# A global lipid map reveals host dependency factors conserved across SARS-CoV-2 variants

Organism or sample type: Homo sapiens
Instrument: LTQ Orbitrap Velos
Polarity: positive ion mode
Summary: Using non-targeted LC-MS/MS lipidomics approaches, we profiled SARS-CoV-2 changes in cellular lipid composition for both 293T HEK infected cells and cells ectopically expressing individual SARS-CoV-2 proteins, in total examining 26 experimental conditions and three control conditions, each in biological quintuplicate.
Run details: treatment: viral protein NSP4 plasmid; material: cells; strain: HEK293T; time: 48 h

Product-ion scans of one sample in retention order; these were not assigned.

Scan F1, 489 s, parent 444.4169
mz=107.055 h=28.4; mz=115.086 h=26.7; mz=161.814 h=23.9; mz=162.929 h=22.9; mz=167.970 h=23.8; mz=167.993 h=71.2; mz=185.132 h=100.0; mz=202.968 h=23.4; mz=207.986 h=31.3; mz=268.263 h=25.0; mz=287.230 h=28.1; mz=357.041 h=26.3; mz=391.733 h=26.4; mz=402.410 h=25.8; mz=411.412 h=27.8; mz=426.133 h=48.4

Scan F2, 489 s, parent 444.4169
mz=132.052 h=4.1; mz=194.070 h=6.8; mz=251.196 h=14.4; mz=356.441 h=4.5; mz=357.309 h=100.0; mz=426.360 h=12.5; mz=427.274 h=5.5

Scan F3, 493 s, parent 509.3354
mz=448.290 h=93.3; mz=465.523 h=4.4; mz=466.303 h=100.0; mz=491.259 h=17.3

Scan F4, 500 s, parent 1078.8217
mz=231.183 h=45.8; mz=233.107 h=16.5; mz=247.253 h=14.6; mz=288.997 h=24.7; mz=291.158 h=32.4; mz=347.311 h=26.1; mz=349.125 h=43.3; mz=405.277 h=29.6; mz=407.245 h=19.0; mz=483.264 h=13.5; mz=523.484 h=31.4; mz=541.345 h=22.0; mz=599.461 h=20.6; mz=639.297 h=21.7; mz=962.860 h=13.9; mz=1016.377 h=17.4; mz=1060.086 h=25.1; mz=1061.634 h=100.0

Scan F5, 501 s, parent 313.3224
mz=268.264 h=55.1; mz=313.322 h=100.0

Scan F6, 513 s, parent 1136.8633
mz=289.268 h=100.0; mz=290.939 h=40.6; mz=347.241 h=66.7; mz=367.314 h=29.6; mz=404.437 h=40.3; mz=405.423 h=28.6; mz=407.382 h=21.0; mz=465.372 h=48.4; mz=599.407 h=37.0; mz=637.145 h=21.9; mz=657.530 h=27.3; mz=773.650 h=31.5; mz=813.589 h=21.8; mz=945.506 h=20.9; mz=1051.438 h=39.2; mz=1054.697 h=25.1; mz=1118.043 h=35.3; mz=1119.625 h=62.4

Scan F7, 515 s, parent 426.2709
mz=105.070 h=100.0; mz=106.073 h=65.4; mz=107.077 h=11.3; mz=303.167 h=5.0; mz=331.198 h=8.3

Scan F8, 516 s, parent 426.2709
mz=105.054 h=16.4; mz=106.041 h=9.4; mz=225.134 h=20.1; mz=226.133 h=34.9; mz=227.147 h=23.6; mz=301.191 h=19.3; mz=302.209 h=97.9; mz=303.174 h=100.0; mz=303.783 h=4.9; mz=330.250 h=7.4; mz=331.205 h=10.5

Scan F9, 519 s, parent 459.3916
mz=159.137 h=6.7; mz=277.320 h=6.4; mz=368.076 h=8.5; mz=369.328 h=100.0; mz=401.222 h=5.0; mz=441.500 h=25.0; mz=442.380 h=69.9

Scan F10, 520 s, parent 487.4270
mz=230.228 h=100.0; mz=248.258 h=13.7; mz=254.300 h=5.0; mz=271.324 h=68.1; mz=346.376 h=7.2; mz=469.435 h=14.0

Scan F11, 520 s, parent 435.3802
mz=133.066 h=42.8; mz=177.210 h=20.4; mz=239.135 h=67.6; mz=267.246 h=23.0; mz=285.253 h=43.1; mz=307.329 h=28.0; mz=319.215 h=18.0; mz=328.127 h=13.9; mz=342.293 h=14.5; mz=374.739 h=19.7; mz=375.360 h=13.7; mz=377.200 h=56.0; mz=389.456 h=19.8; mz=391.420 h=11.3; mz=400.474 h=12.5; mz=416.308 h=19.5; mz=417.317 h=100.0; mz=418.365 h=11.5

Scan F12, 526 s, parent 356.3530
mz=99.092 h=0.7; mz=356.353 h=100.0

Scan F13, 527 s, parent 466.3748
mz=117.030 h=18.5; mz=161.061 h=7.0; mz=249.113 h=8.2; mz=267.159 h=40.8; mz=271.253 h=16.6; mz=315.221 h=9.7; mz=447.811 h=5.3; mz=448.766 h=28.4; mz=449.421 h=100.0

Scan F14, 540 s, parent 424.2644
mz=105.026 h=14.8; mz=225.077 h=33.0; mz=301.124 h=100.0; mz=329.188 h=9.3; mz=406.315 h=5.2; mz=407.370 h=15.8

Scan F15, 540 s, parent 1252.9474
mz=404.781 h=53.2; mz=405.388 h=54.9; mz=466.019 h=57.2; mz=483.377 h=83.7; mz=581.523 h=60.9; mz=697.449 h=55.2; mz=752.896 h=58.7; mz=773.604 h=71.9; mz=790.818 h=40.8; mz=868.933 h=60.1; mz=929.385 h=58.2; mz=1121.730 h=60.8; mz=1132.792 h=100.0; mz=1135.622 h=75.5; mz=1170.557 h=61.7; mz=1171.354 h=38.6; mz=1194.485 h=62.6; mz=1234.138 h=71.0

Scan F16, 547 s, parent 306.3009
mz=139.063 h=5.5; mz=182.177 h=4.1; mz=194.138 h=4.4; mz=236.915 h=4.4; mz=243.287 h=9.9; mz=260.312 h=16.3; mz=261.245 h=9.7; mz=288.322 h=10.5; mz=289.342 h=100.0

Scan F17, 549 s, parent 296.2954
mz=65.039 h=14.2; mz=79.001 h=13.1; mz=95.100 h=28.4; mz=123.136 h=21.5; mz=135.141 h=12.3; mz=142.182 h=27.0; mz=195.177 h=14.4; mz=202.201 h=11.2; mz=218.048 h=25.3; mz=225.139 h=14.2; mz=236.194 h=16.0; mz=238.258 h=21.8; mz=239.242 h=47.2; mz=249.294 h=23.4; mz=268.219 h=32.2; mz=277.237 h=51.8; mz=278.246 h=100.0; mz=279.186 h=50.0

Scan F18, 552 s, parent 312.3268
mz=268.265 h=32.6; mz=312.328 h=100.0

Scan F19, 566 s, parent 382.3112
mz=300.256 h=100.0; mz=363.385 h=15.5; mz=364.352 h=18.2; mz=365.348 h=6.8

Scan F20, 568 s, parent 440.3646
mz=229.287 h=5.3; mz=236.261 h=6.2; mz=339.344 h=8.9; mz=340.299 h=6.5; mz=358.286 h=12.8; mz=367.188 h=7.5; mz=376.436 h=7.3; mz=382.429 h=18.0; mz=389.388 h=4.9; mz=394.373 h=7.6; mz=395.792 h=6.2; mz=411.480 h=6.5; mz=419.795 h=7.9; mz=421.470 h=10.3; mz=422.474 h=100.0; mz=423.402 h=60.4; mz=428.733 h=9.7; mz=432.028 h=4.9

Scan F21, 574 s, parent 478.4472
mz=306.326 h=5.0; mz=315.227 h=9.9; mz=316.224 h=11.5; mz=391.389 h=77.9; mz=404.286 h=6.8; mz=434.056 h=4.7; mz=460.350 h=100.0; mz=461.297 h=16.6

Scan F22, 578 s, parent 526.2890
mz=167.980 h=27.1; mz=465.236 h=100.0; mz=483.248 h=4.6; mz=526.289 h=88.7

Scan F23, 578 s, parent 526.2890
mz=167.988 h=4.9; mz=465.320 h=100.0; mz=507.486 h=6.5; mz=508.436 h=14.0; mz=509.440 h=15.5

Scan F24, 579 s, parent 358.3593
mz=83.090 h=53.5; mz=95.018 h=10.9; mz=116.146 h=34.1; mz=128.944 h=22.4; mz=143.086 h=12.1; mz=216.196 h=44.4; mz=217.184 h=65.7; mz=224.279 h=100.0; mz=237.047 h=28.5; mz=266.272 h=89.3; mz=283.241 h=80.6; mz=285.327 h=40.1; mz=313.682 h=98.7; mz=316.299 h=21.2; mz=322.336 h=17.9; mz=324.375 h=16.2; mz=327.385 h=95.1

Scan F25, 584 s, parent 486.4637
mz=102.120 h=100.0; mz=165.104 h=4.6; mz=271.333 h=15.9; mz=297.346 h=4.2; mz=360.284 h=10.0; mz=385.364 h=51.5; mz=412.031 h=8.3; mz=425.151 h=4.3; mz=427.209 h=4.5; mz=428.365 h=8.7; mz=467.769 h=7.8; mz=468.470 h=24.4; mz=469.448 h=14.9

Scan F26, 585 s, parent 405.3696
mz=89.070 h=8.4; mz=133.096 h=18.3; mz=151.156 h=7.1; mz=177.210 h=10.3; mz=195.140 h=100.0; mz=271.306 h=7.8; mz=299.249 h=10.5; mz=323.133 h=7.9; mz=327.290 h=27.8; mz=329.228 h=10.1; mz=369.321 h=7.4; mz=387.472 h=16.2

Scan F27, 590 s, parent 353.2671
mz=93.041 h=0.6; mz=93.943 h=0.6; mz=128.954 h=0.6; mz=281.261 h=1.1; mz=305.724 h=0.6; mz=306.920 h=0.6; mz=322.311 h=3.5; mz=323.075 h=0.6; mz=336.329 h=2.0; mz=344.006 h=0.6; mz=353.267 h=100.0

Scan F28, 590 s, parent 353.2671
mz=95.096 h=14.2; mz=109.046 h=13.9; mz=137.152 h=11.9; mz=139.173 h=14.9; mz=170.022 h=8.9; mz=172.058 h=7.9; mz=177.227 h=10.8; mz=179.174 h=9.9; mz=210.183 h=10.3; mz=212.101 h=9.0; mz=225.238 h=9.1; mz=229.281 h=10.4; mz=279.321 h=17.0; mz=281.272 h=14.8; mz=311.336 h=11.7; mz=322.335 h=68.8; mz=334.410 h=33.2; mz=335.336 h=100.0

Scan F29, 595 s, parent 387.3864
mz=324.327 h=9.3; mz=325.330 h=21.6; mz=326.333 h=100.0; mz=387.388 h=13.5

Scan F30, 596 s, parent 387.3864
mz=324.400 h=11.6; mz=325.394 h=46.8; mz=326.369 h=100.0; mz=326.979 h=4.2

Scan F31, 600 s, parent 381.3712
mz=112.056 h=91.7; mz=120.844 h=100.0; mz=220.841 h=91.4; mz=287.168 h=93.0

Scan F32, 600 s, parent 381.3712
mz=228.980 h=5.0; mz=235.159 h=6.0; mz=315.354 h=5.1; mz=321.241 h=10.7; mz=323.246 h=5.6; mz=337.329 h=4.6; mz=345.403 h=9.8; mz=346.408 h=33.6; mz=363.368 h=54.8; mz=364.355 h=100.0

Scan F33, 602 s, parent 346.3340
mz=95.132 h=4.4; mz=111.147 h=4.9; mz=121.022 h=7.6; mz=135.097 h=8.8; mz=149.152 h=6.1; mz=253.248 h=15.1; mz=254.269 h=40.9; mz=270.276 h=4.3; mz=271.300 h=33.4; mz=272.314 h=100.0; mz=290.273 h=15.2; mz=328.352 h=6.5

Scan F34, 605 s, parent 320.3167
mz=104.992 h=58.8; mz=128.954 h=100.0; mz=162.858 h=52.6; mz=177.781 h=51.6; mz=209.077 h=57.6; mz=247.821 h=55.7; mz=249.243 h=52.8; mz=266.296 h=51.0; mz=297.706 h=54.3; mz=301.703 h=55.4

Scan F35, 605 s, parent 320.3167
mz=278.315 h=4.7; mz=285.325 h=12.5; mz=289.876 h=5.2; mz=302.230 h=23.9; mz=303.320 h=100.0; mz=303.968 h=6.8; mz=308.884 h=4.3

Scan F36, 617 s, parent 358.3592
mz=115.115 h=4.7; mz=116.126 h=5.9; mz=128.092 h=4.3; mz=148.113 h=4.8; mz=297.312 h=64.2; mz=315.282 h=6.1; mz=339.389 h=100.0; mz=340.371 h=31.8

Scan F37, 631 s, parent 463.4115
mz=141.159 h=12.3; mz=177.182 h=13.9; mz=237.069 h=10.4; mz=239.102 h=15.1; mz=273.754 h=9.9; mz=277.235 h=12.2; mz=364.402 h=17.8; mz=381.359 h=10.4; mz=383.464 h=20.8; mz=392.361 h=11.9; mz=403.176 h=82.1; mz=405.382 h=46.9; mz=419.413 h=10.5; mz=433.127 h=18.7; mz=445.416 h=100.0; mz=446.226 h=97.2; mz=447.721 h=18.8; mz=453.903 h=12.5

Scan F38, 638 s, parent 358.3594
mz=82.991 h=4.9; mz=106.141 h=5.7; mz=115.086 h=13.7; mz=130.017 h=100.0; mz=148.042 h=50.5; mz=268.307 h=17.6; mz=269.272 h=9.3; mz=296.328 h=13.7; mz=339.380 h=80.9

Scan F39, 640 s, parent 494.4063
mz=117.016 h=16.8; mz=161.072 h=8.0; mz=249.221 h=6.6; mz=267.130 h=41.3; mz=299.260 h=12.6; mz=343.305 h=8.3; mz=476.242 h=9.9; mz=477.392 h=100.0

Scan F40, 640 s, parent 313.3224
mz=268.264 h=44.6; mz=313.324 h=100.0

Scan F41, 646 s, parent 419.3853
mz=127.110 h=47.3; mz=133.115 h=19.1; mz=149.049 h=21.7; mz=177.051 h=18.4; mz=195.151 h=100.0; mz=275.158 h=68.4; mz=285.319 h=61.4; mz=293.216 h=35.6; mz=315.166 h=21.1; mz=337.119 h=23.7; mz=343.293 h=26.4; mz=345.208 h=26.2; mz=359.373 h=26.1; mz=361.030 h=24.4; mz=388.352 h=28.0; mz=401.373 h=58.0; mz=402.358 h=34.0; mz=419.383 h=27.3

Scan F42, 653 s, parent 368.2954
mz=216.155 h=30.4; mz=217.209 h=6.7; mz=308.356 h=5.0; mz=309.371 h=7.1; mz=350.321 h=100.0; mz=351.354 h=13.0

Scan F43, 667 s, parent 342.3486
mz=103.868 h=30.5; mz=143.925 h=32.2; mz=148.850 h=31.5; mz=167.906 h=33.8; mz=257.817 h=36.7; mz=297.300 h=100.0

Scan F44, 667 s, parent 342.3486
mz=96.032 h=8.1; mz=105.128 h=13.5; mz=126.052 h=5.3; mz=142.969 h=4.9; mz=183.195 h=4.4; mz=260.208 h=8.0; mz=283.339 h=100.0; mz=284.186 h=5.3; mz=285.883 h=10.9; mz=297.305 h=86.7; mz=307.320 h=8.7; mz=310.381 h=28.2; mz=311.345 h=11.9; mz=325.372 h=36.8

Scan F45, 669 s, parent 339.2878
mz=338.291 h=1.8; mz=338.308 h=1.0; mz=338.342 h=53.5; mz=339.188 h=0.6; mz=339.218 h=1.0; mz=339.228 h=2.1; mz=339.253 h=1.2; mz=339.288 h=100.0; mz=339.343 h=19.3

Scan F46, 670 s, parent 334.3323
mz=95.111 h=55.6; mz=155.155 h=54.9; mz=222.948 h=100.0; mz=331.408 h=63.3

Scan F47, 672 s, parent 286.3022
mz=241.236 h=2.7; mz=286.305 h=100.0

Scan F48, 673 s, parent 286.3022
mz=87.070 h=13.8; mz=124.164 h=17.1; mz=223.128 h=7.0; mz=226.286 h=97.7; mz=227.176 h=30.2; mz=243.157 h=33.0; mz=268.219 h=100.0; mz=269.296 h=97.3; mz=279.126 h=33.2

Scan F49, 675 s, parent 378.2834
mz=100.112 h=100.0; mz=135.081 h=85.4; mz=378.285 h=55.8

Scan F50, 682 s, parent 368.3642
mz=269.203 h=36.1; mz=324.400 h=100.0; mz=327.356 h=5.5; mz=349.284 h=4.8; mz=350.381 h=15.7; mz=351.436 h=5.3

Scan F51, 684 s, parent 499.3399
mz=165.119 h=13.2; mz=263.212 h=15.6; mz=295.333 h=24.5; mz=330.357 h=18.8; mz=331.253 h=15.1; mz=333.078 h=16.3; mz=349.341 h=21.7; mz=357.317 h=15.6; mz=395.393 h=15.0; mz=398.475 h=13.5; mz=416.386 h=24.1; mz=417.372 h=38.9; mz=437.968 h=45.3; mz=439.487 h=40.9; mz=441.400 h=73.8; mz=470.564 h=14.0; mz=481.509 h=100.0; mz=482.468 h=70.5

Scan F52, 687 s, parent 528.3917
mz=126.061 h=35.2; mz=130.852 h=38.6; mz=133.086 h=43.0; mz=161.815 h=34.1; mz=175.156 h=37.6; mz=176.188 h=37.2; mz=193.981 h=35.5; mz=272.132 h=39.3; mz=295.172 h=100.0; mz=300.868 h=34.0; mz=323.741 h=36.8; mz=331.330 h=36.7; mz=415.180 h=42.3; mz=425.159 h=47.0; mz=425.411 h=39.0; mz=426.231 h=34.6; mz=446.224 h=39.1; mz=479.208 h=37.4

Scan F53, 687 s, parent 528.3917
mz=209.045 h=7.8; mz=266.204 h=10.1; mz=295.224 h=100.0; mz=361.039 h=7.9; mz=393.155 h=45.3; mz=427.338 h=7.9; mz=429.266 h=14.1; mz=441.340 h=47.8; mz=446.258 h=11.5; mz=468.749 h=9.7; mz=470.409 h=14.4; mz=475.257 h=13.0; mz=496.559 h=10.3; mz=507.700 h=8.8; mz=509.592 h=22.5; mz=510.431 h=38.0; mz=511.362 h=44.0; mz=519.272 h=64.3

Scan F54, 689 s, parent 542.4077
mz=229.905 h=12.2; mz=243.221 h=12.0; mz=276.124 h=19.8; mz=295.158 h=64.4; mz=337.169 h=12.2; mz=388.938 h=11.1; mz=400.331 h=15.6; mz=441.339 h=19.1; mz=455.347 h=17.6; mz=459.969 h=38.5; mz=476.366 h=24.5; mz=484.353 h=47.4; mz=500.356 h=32.4; mz=506.544 h=13.9; mz=514.797 h=20.7; mz=524.298 h=100.0; mz=525.446 h=88.1; mz=533.284 h=22.7

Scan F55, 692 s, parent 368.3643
mz=199.994 h=9.3; mz=242.266 h=9.1; mz=308.132 h=11.4; mz=309.253 h=15.3; mz=312.311 h=7.3; mz=324.299 h=100.0; mz=325.135 h=6.9; mz=327.147 h=9.9; mz=350.355 h=31.4; mz=351.382 h=23.3

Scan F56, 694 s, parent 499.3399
mz=223.284 h=11.3; mz=279.176 h=22.4; mz=297.159 h=22.2; mz=313.302 h=15.3; mz=314.341 h=10.9; mz=317.296 h=14.8; mz=325.169 h=13.3; mz=328.818 h=14.8; mz=332.323 h=12.0; mz=367.406 h=11.9; mz=381.362 h=13.3; mz=437.421 h=11.9; mz=458.153 h=33.2; mz=467.400 h=20.7; mz=480.667 h=19.0; mz=481.424 h=100.0; mz=482.395 h=76.5; mz=490.541 h=13.9

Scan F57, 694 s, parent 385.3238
mz=156.924 h=5.2; mz=185.159 h=7.0; mz=203.091 h=23.2; mz=324.319 h=100.0; mz=325.277 h=7.2; mz=367.364 h=21.1

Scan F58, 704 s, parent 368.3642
mz=141.180 h=11.4; mz=144.020 h=14.1; mz=154.150 h=19.1; mz=182.051 h=18.2; mz=200.003 h=100.0; mz=208.179 h=10.6; mz=222.202 h=11.2; mz=236.114 h=19.2; mz=237.970 h=14.5; mz=298.345 h=10.5; mz=310.273 h=15.3; mz=311.128 h=12.4; mz=324.395 h=58.7; mz=326.845 h=46.1; mz=327.741 h=10.9; mz=336.313 h=15.7; mz=349.758 h=16.5; mz=351.285 h=31.3

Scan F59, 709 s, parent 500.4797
mz=357.238 h=10.0; mz=413.402 h=100.0; mz=440.335 h=4.1; mz=482.222 h=9.7; mz=483.379 h=11.2

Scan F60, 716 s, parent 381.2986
mz=380.235 h=0.6; mz=380.315 h=2.0; mz=380.351 h=100.0; mz=380.438 h=1.0; mz=381.262 h=2.2; mz=381.299 h=86.2; mz=381.354 h=23.3
